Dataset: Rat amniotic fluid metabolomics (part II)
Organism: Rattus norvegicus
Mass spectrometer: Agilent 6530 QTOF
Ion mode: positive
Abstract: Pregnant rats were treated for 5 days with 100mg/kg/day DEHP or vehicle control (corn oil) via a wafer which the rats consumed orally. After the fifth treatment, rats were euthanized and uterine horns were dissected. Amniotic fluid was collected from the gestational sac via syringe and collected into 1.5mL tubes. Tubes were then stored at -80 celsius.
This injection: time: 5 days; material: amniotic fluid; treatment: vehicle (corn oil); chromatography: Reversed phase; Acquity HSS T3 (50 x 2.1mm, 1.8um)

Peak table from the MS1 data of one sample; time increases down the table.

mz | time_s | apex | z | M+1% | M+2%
672.585 | 1737 | 2.5e3 | - | - | -
720.577 | 1738 | 3.4e3 | - | - | -
336.223 | 1738 | 2.9e3 | - | - | -
309.209 | 1739 | 2.6e3 | - | - | -
323.228 | 1739 | 2.2e3 | - | - | -
305.019 | 1741 | 2.5e3 | - | - | -
143.029 | 1742 | 3.2e3 | - | - | -
158.996 | 1742 | 3.2e3 | - | - | -
923.712 | 1743 | 2.7e3 | - | - | -
272.945 | 1744 | 2.8e3 | - | - | -
117.958 | 1744 | 2.4e3 | - | - | -
128.981 | 1744 | 2.4e3 | - | - | -
229.943 | 1746 | 3.3e3 | - | - | -
295.195 | 1748 | 3.0e3 | - | - | -
309.208 | 1749 | 2.8e3 | - | - | -
147.954 | 1750 | 3.2e3 | - | - | -
182.973 | 1750 | 3.5e3 | - | - | -
169.082 | 1751 | 2.2e3 | - | - | -
157.083 | 1751 | 2.8e3 | - | - | -
344.801 | 1754 | 2.8e3 | - | - | -
650.644 | 1755 | 2.7e3 | 1 | 47 | 18
157.082 | 1761 | 2.4e3 | - | - | -
127.981 | 1761 | 5.7e3 | - | - | -
143.029 | 1763 | 3.4e3 | - | - | -
272.948 | 1763 | 2.8e3 | - | - | -
305.016 | 1765 | 2.5e3 | - | - | -
147.952 | 1766 | 3.1e3 | - | - | -
182.971 | 1766 | 3.1e3 | - | - | -
336.226 | 1767 | 2.4e3 | - | - | -
185.112 | 1768 | 4.6e3 | - | - | -
309.210 | 1768 | 2.7e3 | - | - | -
147.980 | 1768 | 2.2e3 | - | - | -
127.967 | 1769 | 7.7e3 | - | - | -
127.980 | 1769 | 5.8e3 | - | - | -
158.997 | 1772 | 2.7e3 | - | - | -
187.984 | 1772 | 2.6e3 | - | - | -
360.324 | 1773 | 4.8e3 | - | - | -
191.022 | 1773 | 2.3e3 | - | - | -
902.731 | 1776 | 2.1e3 | - | - | -
185.990 | 1776 | 3.4e3 | - | - | -
158.993 | 1776 | 2.7e3 | - | - | -
902.740 | 1776 | 2.2e3 | - | - | -
191.021 | 1780 | 2.1e3 | - | - | -
305.004 | 1782 | 2.3e3 | - | - | -
158.996 | 1783 | 2.7e3 | - | - | -
305.017 | 1784 | 2.2e3 | - | - | -
182.974 | 1786 | 3.5e3 | - | - | -
143.027 | 1787 | 2.9e3 | - | - | -
127.967 | 1788 | 6.9e3 | - | - | -
169.079 | 1788 | 2.2e3 | - | - | -
144.065 | 1793 | 2.2e3 | - | - | -
147.956 | 1794 | 3.1e3 | - | - | -
158.997 | 1797 | 2.4e3 | - | - | -
